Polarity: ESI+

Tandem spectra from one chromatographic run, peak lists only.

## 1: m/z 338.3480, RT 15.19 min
70.0668	16
72.0832	10
79.0587	19
83.0899	11
84.0863	11
94.0719	12
95.0887	12
100.0799	17
148.1111	8
268.3052	21
310.3551	12
320.3438	33
321.3439	11
338.3497	100

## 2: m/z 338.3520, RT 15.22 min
70.0681	20
71.0740	14
79.0580	12
82.0686	18
83.0883	13
95.0873	22
97.1067	12
100.0805	36
108.0884	12
268.3069	18
310.3531	22
320.3418	39
321.3362	16
338.3527	100

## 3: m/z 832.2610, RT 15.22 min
147.0709	34
149.0501	12
207.0386	17
221.0905	60
267.0057	42
268.9917	10
281.0590	100
282.0594	19
326.9742	18
341.0268	35
355.0787	66
356.0805	17
400.9920	11
415.0479	9

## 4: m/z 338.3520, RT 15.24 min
70.0687	38
79.0566	14
81.0682	29
88.0777	15
93.0721	28
95.0894	35
96.0858	17
97.1042	26
100.0825	44
107.0926	16
110.0990	24
268.3071	35
320.3399	52
338.3482	100

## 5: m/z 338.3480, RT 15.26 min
69.0727	25
70.0684	24
79.0560	36
81.0766	25
85.1061	14
88.0791	11
95.0906	13
97.1059	22
100.0807	42
109.1044	19
121.1094	34
320.3453	15
321.3413	20
338.3517	100

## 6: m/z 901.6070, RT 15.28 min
347.1037	1
365.1158	1
405.1471	5
631.3412	3
645.3591	44
646.3639	10
659.3748	21
660.3787	4
673.3884	2
901.6023	100

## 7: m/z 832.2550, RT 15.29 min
73.0508	11
147.0697	31
149.0493	15
207.0399	18
221.0907	66
267.0056	44
281.0589	100
282.0598	17
326.9746	22
341.0263	36
342.0281	10
355.0779	73
356.0769	15
400.9943	12

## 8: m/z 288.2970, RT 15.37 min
70.0680	58
86.0638	6
88.0798	100
102.0959	29
106.0899	96
107.0911	6
169.9686	15
178.9998	6
194.9951	8
202.9991	10
223.0250	6
248.9967	11
250.9767	8
288.2982	67

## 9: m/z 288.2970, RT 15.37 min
70.0702	37
85.0980	8
88.0797	100
89.0822	10
102.0935	24
106.0894	82
108.0193	11
151.0743	9
178.9705	9
202.9941	17
248.9930	12
250.9707	19
270.2839	22
288.2962	48

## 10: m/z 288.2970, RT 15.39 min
70.0660	28
71.0723	8
88.0809	100
89.0835	18
102.1002	12
106.0892	94
146.0160	8
178.9734	18
226.2665	16
239.0982	11
250.9712	13
267.0011	9
270.2932	13
288.2946	46

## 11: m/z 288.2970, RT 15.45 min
70.0686	41
85.1051	11
88.0795	100
89.0838	4
102.0952	15
106.0894	74
108.0647	5
109.1045	6
120.9227	4
141.0737	4
226.2557	7
243.0846	4
271.2981	4
288.2957	51

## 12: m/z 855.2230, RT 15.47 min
207.0428	1
283.0526	1
551.5078	2
604.2294	1
793.6199	1
855.2226	100

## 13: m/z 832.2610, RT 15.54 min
147.0704	35
149.0503	11
207.0387	16
221.0907	69
222.0920	9
267.0061	48
268.9912	13
281.0584	100
282.0602	15
326.9743	20
341.0264	39
355.0786	74
356.0796	17
400.9934	15

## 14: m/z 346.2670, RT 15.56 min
109.0138	4
136.0260	3
148.0269	3
149.0341	50
150.0401	11
162.0422	29
163.0477	4
176.0594	2
346.2648	100

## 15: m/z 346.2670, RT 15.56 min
109.0125	4
136.0254	2
148.0273	3
149.0341	57
150.0401	12
162.0420	30
163.0472	3
176.0562	3
346.2647	100

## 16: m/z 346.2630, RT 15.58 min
109.0143	3
136.0246	3
148.0262	3
149.0341	56
150.0394	11
151.0347	2
162.0424	31
163.0475	4
176.0572	2
346.2649	100

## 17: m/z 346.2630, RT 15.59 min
109.0145	4
136.0259	3
148.0259	3
149.0342	47
150.0403	10
162.0413	26
163.0477	2
176.0577	2
346.2640	100

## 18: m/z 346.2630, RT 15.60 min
109.0139	3
136.0259	4
148.0260	3
149.0340	47
150.0404	9
151.0340	2
162.0426	22
163.0426	3
176.0579	2
346.2643	100

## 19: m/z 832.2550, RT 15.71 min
73.0507	8
147.0701	33
149.0498	12
207.0383	18
221.0911	65
267.0061	47
268.9884	10
281.0585	100
282.0584	19
326.9741	20
341.0256	36
355.0777	67
356.0786	18
400.9923	14

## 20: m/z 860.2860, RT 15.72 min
149.0488	12
163.1554	13
237.0888	15
267.0101	10
269.0385	15
281.0547	100
282.0654	14
337.2333	10
352.1783	30
355.0815	39
382.6765	14
470.1022	13
576.4676	11
647.5626	10

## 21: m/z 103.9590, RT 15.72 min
65.0421	88
66.0470	29
77.0427	25
92.0486	53
92.0586	9
93.0585	100

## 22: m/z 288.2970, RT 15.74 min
70.0695	29
86.0632	3
88.0790	100
102.0955	8
106.0883	69
107.0926	8
148.0906	4
174.0635	8
205.0240	3
207.0151	5
248.9980	9
250.9706	12
270.2870	22
288.3001	36

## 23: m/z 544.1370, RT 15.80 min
543.1309	100
544.1306	61

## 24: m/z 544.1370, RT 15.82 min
543.1312	100
543.1934	1
544.1309	61

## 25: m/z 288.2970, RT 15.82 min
70.0670	24
88.0785	100
102.0951	5
106.0900	52
110.0117	14
148.0890	6
174.0984	6
179.0029	5
226.2653	5
246.1479	6
248.9956	10
250.9768	7
270.2858	24
288.2936	65

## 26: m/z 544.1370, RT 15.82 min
543.1301	100
543.1910	1
544.1304	62

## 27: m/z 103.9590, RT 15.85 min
65.0432	53
77.0434	14
89.0441	15
92.0504	100
93.0571	13

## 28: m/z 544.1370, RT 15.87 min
543.1309	100
544.1306	69

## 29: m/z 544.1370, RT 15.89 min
305.9869	1
540.1516	1
544.1313	100

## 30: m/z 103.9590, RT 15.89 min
65.0425	19
77.0423	19
78.0367	20
79.0552	89
80.0541	66
91.0649	22
92.0534	100
93.0630	86

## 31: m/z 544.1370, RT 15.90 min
378.0536	1
488.1949	1
544.1317	100

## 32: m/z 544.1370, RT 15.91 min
333.1630	2
377.0774	1
390.0825	1
511.2659	1
544.1313	100

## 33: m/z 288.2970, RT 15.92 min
70.0638	8
70.0705	18
71.0878	5
85.1029	9
88.0790	100
102.0964	13
106.0901	70
123.0952	8
205.0237	5
226.2576	5
244.2726	5
250.9725	12
270.2931	13
288.2975	46

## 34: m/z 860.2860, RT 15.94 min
147.0701	24
209.0089	20
221.0881	36
267.0178	30
271.2498	20
281.0588	56
303.2177	17
355.0719	27
404.1002	100
429.0917	17
458.1177	20
543.3706	15
623.1084	16
858.7775	21

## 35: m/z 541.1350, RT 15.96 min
541.1328	100
541.3341	1
541.3765	1

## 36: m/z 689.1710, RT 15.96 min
688.6786	1
689.1722	100

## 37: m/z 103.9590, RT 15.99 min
65.0383	13
79.0583	14
92.0523	13
93.0602	100

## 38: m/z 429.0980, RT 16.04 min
73.0504	61
75.0522	7
95.0906	6
147.0698	100
148.0725	19
149.0483	18
191.0029	9
208.0339	8
250.9424	6
324.9889	34
325.9966	19
326.9969	8
341.0279	21
342.0166	7

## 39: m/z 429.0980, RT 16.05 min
73.0507	65
131.0328	9
147.0700	100
148.0694	11
149.0501	24
191.0056	8
208.0402	7
225.0502	7
324.9925	23
325.9922	9
334.0323	5
341.0316	30
343.0276	8
376.0658	6

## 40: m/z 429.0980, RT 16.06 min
73.0496	100
147.0710	99
149.0488	65
149.0715	15
207.0373	38
209.0365	13
225.0537	10
311.3046	10
324.9951	67
325.9918	18
326.9986	11
341.0197	15
343.0164	14
385.9621	10

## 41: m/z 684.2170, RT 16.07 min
73.0502	15
147.0703	36
149.0503	15
207.0381	37
221.0908	40
222.0918	7
267.0062	33
281.0584	27
324.9940	17
341.0267	100
342.0264	28
343.0251	13
355.0786	15
400.9945	12

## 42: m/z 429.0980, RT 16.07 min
73.0506	58
95.0890	11
109.1041	8
131.0379	9
147.0715	100
148.0652	34
149.0520	40
191.0038	8
207.0397	44
208.0347	23
324.9965	67
325.9930	19
341.0217	12
352.0823	8

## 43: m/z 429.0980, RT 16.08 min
73.0505	54
147.0701	100
148.0725	18
149.0502	34
149.0740	10
207.0354	17
265.0081	6
291.9656	7
305.9868	7
324.9960	37
326.0067	7
326.9967	9
341.0265	12
387.3531	8

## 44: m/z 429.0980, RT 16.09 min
73.0493	69
95.0933	9
147.0711	100
148.0721	19
149.0510	41
150.0532	5
191.0061	17
207.0381	13
265.0216	6
278.9953	8
324.9913	68
325.9941	23
326.9811	8
341.0250	31

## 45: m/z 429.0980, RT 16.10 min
73.0505	51
147.0706	100
148.0743	12
149.0497	39
149.0684	12
150.0480	8
191.0057	7
207.0414	32
252.9563	6
324.9957	48
325.9954	8
326.9867	7
341.0204	28
343.0212	5

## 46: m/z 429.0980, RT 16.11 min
73.0489	33
81.0709	6
95.0905	8
147.0710	100
149.0474	28
149.0898	6
191.0052	6
207.0414	20
283.0124	10
324.9951	27
325.9975	15
327.9862	6
341.0297	15
343.0245	6

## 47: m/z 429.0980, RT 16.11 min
73.0501	78
74.0496	7
95.0865	10
131.0366	10
147.0700	100
148.0688	18
149.0482	52
149.0740	9
207.0390	9
311.3091	9
324.0629	7
324.9932	39
341.0256	46
342.0333	10

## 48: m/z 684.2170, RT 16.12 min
73.0503	16
147.0701	37
149.0497	13
207.0381	33
221.0904	39
267.0059	31
268.9908	7
281.0583	27
324.9947	16
341.0255	100
342.0258	29
343.0253	12
355.0779	14
400.9930	13

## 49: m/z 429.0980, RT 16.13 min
73.0496	57
74.0515	19
91.0570	17
136.0216	10
147.0703	100
148.0721	12
149.0485	37
149.0645	9
149.1080	11
207.0367	17
324.9971	63
325.9910	8
341.0215	12
376.0748	13

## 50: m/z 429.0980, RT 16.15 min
73.0508	61
97.1074	13
123.1169	11
133.0137	13
147.0728	100
148.0664	11
148.0818	11
149.0488	33
207.0362	32
275.2875	10
305.9904	14
324.9906	79
326.9933	18
341.0255	45

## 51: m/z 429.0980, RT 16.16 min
73.0498	75
109.1064	19
145.0981	13
147.0725	100
148.0745	18
149.0484	36
207.0415	16
250.9801	13
292.9772	21
316.9876	24
324.9869	60
326.9924	33
341.0181	19
378.0629	21

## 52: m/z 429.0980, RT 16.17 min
73.0505	31
74.0551	7
95.0886	10
147.0689	100
148.0722	15
149.0482	27
150.0447	6
207.0389	7
250.9512	9
252.9609	9
324.9969	35
325.9957	13
326.9847	7
341.0312	18

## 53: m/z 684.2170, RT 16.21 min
73.0503	12
147.0706	31
149.0498	10
207.0377	24
209.0206	6
221.0900	35
267.0061	26
281.0577	25
324.9937	14
341.0256	100
342.0264	23
343.0240	13
355.0786	12
400.9938	12

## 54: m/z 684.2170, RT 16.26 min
73.0509	12
147.0702	32
149.0511	13
207.0389	26
221.0911	34
267.0055	29
268.0065	8
281.0581	22
324.9940	15
341.0263	100
342.0262	22
343.0229	15
355.0793	11
400.9932	13

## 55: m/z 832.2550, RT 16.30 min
147.0698	34
149.0494	12
207.0383	17
221.0911	67
267.0054	43
268.9865	8
281.0584	100
282.0590	14
326.9730	15
341.0253	33
355.0784	66
356.0781	17
400.9959	11
415.0487	9

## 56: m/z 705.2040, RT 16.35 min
95.0882	1
206.0547	1
225.1244	1
284.0483	1
402.3382	1
506.6836	1
552.5093	1
573.4598	1
574.9903	1
671.7145	1
705.2051	100

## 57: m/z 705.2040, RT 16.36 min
109.1064	1
238.1175	1
269.0016	1
270.0017	1
278.2348	1
282.0628	1
439.2028	1
448.3311	1
485.4627	1
495.2784	1
572.4786	1
572.9099	1
705.2029	100

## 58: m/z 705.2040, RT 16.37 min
75.0507	1
95.0858	1
157.0618	1
209.0319	1
241.1989	1
349.2006	1
388.2278	1
448.3162	1
643.4011	2
643.5113	1
687.5524	1
703.6156	1
703.7025	1
705.2025	100

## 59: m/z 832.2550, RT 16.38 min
147.0701	36
149.0499	16
207.0383	15
221.0906	62
222.0908	8
267.0058	45
268.9909	9
281.0582	100
282.0592	15
326.9738	19
341.0261	39
355.0780	72
356.0791	14
400.9946	14

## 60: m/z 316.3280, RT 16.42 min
70.0663	21
70.0741	13
79.0579	5
88.0799	100
102.0973	9
104.1080	5
106.0907	62
109.1061	4
123.0079	5
236.1187	5
282.3130	7
298.3205	19
298.3612	5
316.3308	78

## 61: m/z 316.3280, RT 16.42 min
57.0712	4
68.0547	5
70.0671	42
71.0869	4
83.0900	5
88.0805	100
88.1170	4
89.0811	7
102.0989	10
106.0889	50
107.0936	5
256.2737	5
298.3158	34
316.3312	81

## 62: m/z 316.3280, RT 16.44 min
70.0684	29
85.1058	13
88.0794	83
102.0913	9
106.0897	95
145.0915	4
212.1260	5
213.1159	19
237.1205	9
238.1203	8
272.3073	11
298.3119	13
299.3280	6
316.3274	100

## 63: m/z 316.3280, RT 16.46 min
70.0684	50
71.0896	15
88.0789	95
88.1078	8
106.0891	76
146.9426	8
209.0751	6
231.1346	6
237.1100	6
272.3081	11
273.3050	7
298.3159	17
299.3174	8
316.3301	100

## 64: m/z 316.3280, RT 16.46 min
70.0589	6
70.0687	34
71.0914	5
85.1034	8
88.0801	84
102.0952	22
106.0892	100
107.0872	8
147.0884	5
162.1335	7
237.1165	5
255.2891	6
298.3196	27
316.3296	87

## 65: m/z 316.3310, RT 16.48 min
70.0676	59
71.0690	13
71.0916	7
86.1073	7
88.0794	100
89.0857	6
102.0970	23
106.0890	83
123.0221	6
173.1097	7
194.9963	5
213.1204	8
298.3149	36
316.3289	63

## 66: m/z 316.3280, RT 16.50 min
70.0680	27
71.0919	10
85.1051	12
88.0798	95
102.0975	17
106.0902	100
144.0790	7
236.1052	5
237.1170	7
271.2885	5
272.2993	5
298.3191	21
299.3147	11
316.3270	64

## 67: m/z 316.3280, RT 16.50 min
70.0694	21
88.0794	100
89.0779	8
91.0609	5
102.0974	8
103.1030	6
106.0909	83
213.1194	6
272.1904	12
272.2981	5
273.2977	6
298.3208	20
299.3206	7
316.3289	96

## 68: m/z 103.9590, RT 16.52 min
65.0409	100
67.0569	30
77.0408	61
79.0587	16
80.0538	18
89.0458	18
93.0617	44

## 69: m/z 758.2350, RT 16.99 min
73.0499	7
147.0698	38
149.0504	15
207.0377	18
221.0900	25
267.0065	11
281.0576	100
282.0591	18
283.0558	7
326.9751	23
341.0256	47
342.0249	11
355.0778	7
415.0440	8
